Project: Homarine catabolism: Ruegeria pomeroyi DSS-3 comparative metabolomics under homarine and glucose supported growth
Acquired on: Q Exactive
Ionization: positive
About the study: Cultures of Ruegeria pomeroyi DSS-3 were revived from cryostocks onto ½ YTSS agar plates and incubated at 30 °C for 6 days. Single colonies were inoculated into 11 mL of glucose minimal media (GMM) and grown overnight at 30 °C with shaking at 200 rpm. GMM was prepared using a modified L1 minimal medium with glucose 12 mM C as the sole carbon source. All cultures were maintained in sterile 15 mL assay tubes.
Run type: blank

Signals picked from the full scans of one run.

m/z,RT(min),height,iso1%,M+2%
307.139,1.97,2.0e4,-,-
120.081,1.97,2.0e4,-,-
151.092,1.99,1.3e5,11,-
380.155,1.99,4.8e4,-,-
130.065,1.99,4.3e4,-,-
343.153,1.99,2.7e4,-,-
355.369,1.99,2.1e4,-,-
185.117,2.00,4.7e4,-,-
109.065,2.00,2.4e4,-,-
248.186,2.00,2.2e4,-,-
95.050,2.00,2.0e4,-,-
446.260,2.00,1.9e4,-,-
149.096,2.00,1.8e4,-,-
246.243,2.00,1.6e4,-,-
134.064,2.02,6.5e4,-,-
344.192,2.02,3.4e4,-,-
150.085,2.02,2.4e4,-,-
448.275,2.02,2.2e4,-,-
537.166,2.02,2.2e4,-,-
350.196,2.02,2.0e4,-,-
140.011,2.02,1.8e4,-,-
145.986,2.02,1.7e4,-,-
169.086,2.02,1.4e4,-,-
116.107,2.04,7.5e4,-,-
229.191,2.04,5.6e4,-,-
226.128,2.04,5.3e4,-,-
174.149,2.04,4.0e4,-,-
111.044,2.04,3.2e4,-,-
85.065,2.04,2.1e4,-,-
89.108,2.04,2.1e4,-,-
148.095,2.04,1.4e4,-,-
191.092,2.05,5.8e4,-,-
226.217,2.05,2.4e4,-,-
263.113,2.05,2.1e4,-,-
96.056,2.05,1.5e4,-,-
198.149,2.07,8.8e4,-,-
216.160,2.07,5.2e4,-,-
164.084,2.07,4.8e4,-,-
195.081,2.07,4.0e4,-,-
269.100,2.07,3.9e4,-,-
157.083,2.07,3.0e4,-,-
396.187,2.07,2.4e4,-,-
152.128,2.08,6.7e4,-,-
135.102,2.08,6.6e4,-,-
117.091,2.08,3.2e4,-,-
240.087,2.08,3.2e4,-,-
338.145,2.08,3.1e4,-,-
193.095,2.08,2.8e4,-,-
197.097,2.08,2.5e4,-,-
153.077,2.08,1.6e4,-,-
151.123,2.08,1.5e4,-,-
199.040,2.10,6.2e4,-,-
182.139,2.10,5.0e4,-,-
290.160,2.10,4.8e4,-,-
107.071,2.10,4.5e4,-,-
182.190,2.10,3.0e4,-,-
402.233,2.10,2.3e4,-,-
149.117,2.10,2.1e4,-,-
277.128,2.10,2.0e4,-,-
165.091,2.10,1.5e4,-,-
155.118,2.12,9.1e4,-,-
165.112,2.12,7.4e4,-,-
124.076,2.12,7.3e4,-,-
174.113,2.12,6.9e4,-,-
240.181,2.12,6.5e4,-,-
96.081,2.12,5.2e4,-,-
229.107,2.12,5.0e4,-,-
164.101,2.12,4.1e4,-,-
176.128,2.12,3.6e4,-,-
117.103,2.12,3.0e4,-,-
185.128,2.12,2.7e4,-,-
404.249,2.12,2.6e4,-,-
135.117,2.12,2.3e4,-,-
106.066,2.12,2.2e4,-,-
387.126,2.12,2.0e4,-,-
189.148,2.12,1.8e4,-,-
352.260,2.12,1.6e4,-,-
238.165,2.13,3.7e4,-,-
493.328,2.13,2.8e4,-,-
162.128,2.13,2.6e4,-,-
193.159,2.13,2.4e4,-,-
107.967,2.13,2.3e4,-,-
213.147,2.13,2.0e4,-,-
463.230,2.13,2.0e4,-,-
306.181,2.13,1.9e4,-,-
283.139,2.15,7.2e4,-,-
382.171,2.15,5.5e4,-,-
191.111,2.15,5.4e4,-,-
360.223,2.15,3.9e4,-,-
375.126,2.15,1.8e4,-,-
396.916,2.15,1.8e4,-,-
292.175,2.15,1.7e4,-,-
300.165,2.16,1.2e5,-,-
181.127,2.16,1.1e5,-,-
133.076,2.16,4.1e4,-,-
277.095,2.16,3.5e4,-,-
209.079,2.16,3.4e4,-,-
266.139,2.16,2.8e4,-,-
84.058,2.16,2.8e4,-,-
262.124,2.16,2.0e4,-,-
258.279,2.16,1.7e4,-,-
312.165,2.18,1.3e5,-,-
169.086,2.18,4.4e4,-,-
232.154,2.18,2.7e4,-,-
175.117,2.18,2.7e4,-,-
211.108,2.18,2.2e4,-,-
121.076,2.18,2.0e4,-,-
181.026,2.20,6.2e4,-,-
358.207,2.20,5.6e4,-,-
204.123,2.20,4.0e4,-,-
198.053,2.20,3.2e4,-,-
129.102,2.20,3.0e4,-,-
340.160,2.20,2.9e4,-,-
105.070,2.20,2.2e4,-,-
151.075,2.20,1.9e4,-,-
299.163,2.21,9.8e4,-,-
155.107,2.21,8.8e4,-,-
217.107,2.21,8.3e4,-,-
316.197,2.21,7.4e4,-,-
227.175,2.21,6.9e4,-,-
281.123,2.21,5.4e4,-,-
279.134,2.21,4.3e4,-,-
315.158,2.21,4.0e4,-,-
208.117,2.21,3.9e4,-,-
213.111,2.21,3.2e4,-,-
144.102,2.21,3.2e4,-,-
342.202,2.21,3.2e4,-,-
203.091,2.21,3.0e4,-,-
136.100,2.21,2.8e4,-,-
354.176,2.21,2.7e4,-,-
87.045,2.21,2.6e4,-,-
298.186,2.21,2.5e4,-,-
276.144,2.21,2.5e4,-,-
246.134,2.21,2.2e4,-,-
111.067,2.21,2.2e4,-,-
245.139,2.21,2.1e4,-,-
138.085,2.21,2.1e4,-,-
139.075,2.21,1.9e4,-,-
188.128,2.23,1.3e5,-,-
192.096,2.23,1.3e5,-,-
315.190,2.23,1.2e5,-,-
142.123,2.23,1.2e5,-,-
450.249,2.23,1.1e5,-,-
269.063,2.23,1.1e5,-,-
152.071,2.23,1.1e5,-,-
138.055,2.23,1.1e5,-,-
342.176,2.23,1.1e5,-,-
223.081,2.23,8.2e4,-,-
328.163,2.23,8.2e4,-,-
166.086,2.23,8.2e4,-,-
292.139,2.23,7.8e4,-,-
229.071,2.23,7.3e4,-,-
174.055,2.23,6.7e4,-,-
172.097,2.23,6.6e4,-,-
313.177,2.23,6.5e4,-,-
146.154,2.23,6.2e4,-,-
154.086,2.23,6.1e4,-,-
326.144,2.23,5.8e4,-,-
250.129,2.23,5.7e4,-,-
286.150,2.23,5.5e4,-,-
254.160,2.23,4.9e4,-,-
155.070,2.23,4.8e4,-,-
268.139,2.23,4.8e4,-,-
360.248,2.23,4.7e4,-,-
196.154,2.23,4.4e4,-,-
272.170,2.23,4.3e4,-,-
329.280,2.23,4.2e4,-,-
241.105,2.23,4.1e4,-,-
228.123,2.23,4.1e4,-,-
90.056,2.23,3.9e4,-,-
216.123,2.23,3.8e4,-,-
133.064,2.23,3.7e4,-,-
167.082,2.23,3.7e4,-,-
193.102,2.23,3.5e4,-,-
280.175,2.23,3.5e4,-,-
112.076,2.23,3.4e4,-,-
193.134,2.23,3.3e4,-,-
316.285,2.23,3.3e4,-,-
139.087,2.23,3.3e4,-,-
141.091,2.23,3.2e4,-,-
200.128,2.23,3.2e4,-,-
214.144,2.23,3.2e4,-,-
165.139,2.23,3.2e4,-,-
262.144,2.23,3.0e4,-,-
280.165,2.23,3.0e4,-,-
218.102,2.23,2.9e4,-,-
109.065,2.23,2.8e4,-,-
318.155,2.23,2.7e4,-,-
222.113,2.23,2.7e4,-,-
346.175,2.23,2.7e4,-,-
127.075,2.23,2.6e4,-,-
198.113,2.23,2.6e4,-,-
98.097,2.23,2.6e4,-,-
158.081,2.23,2.6e4,-,-
112.112,2.23,2.5e4,-,-
225.124,2.23,2.5e4,-,-
213.093,2.23,2.5e4,-,-
169.102,2.23,2.5e4,-,-
294.155,2.23,2.5e4,-,-
231.123,2.23,2.4e4,-,-
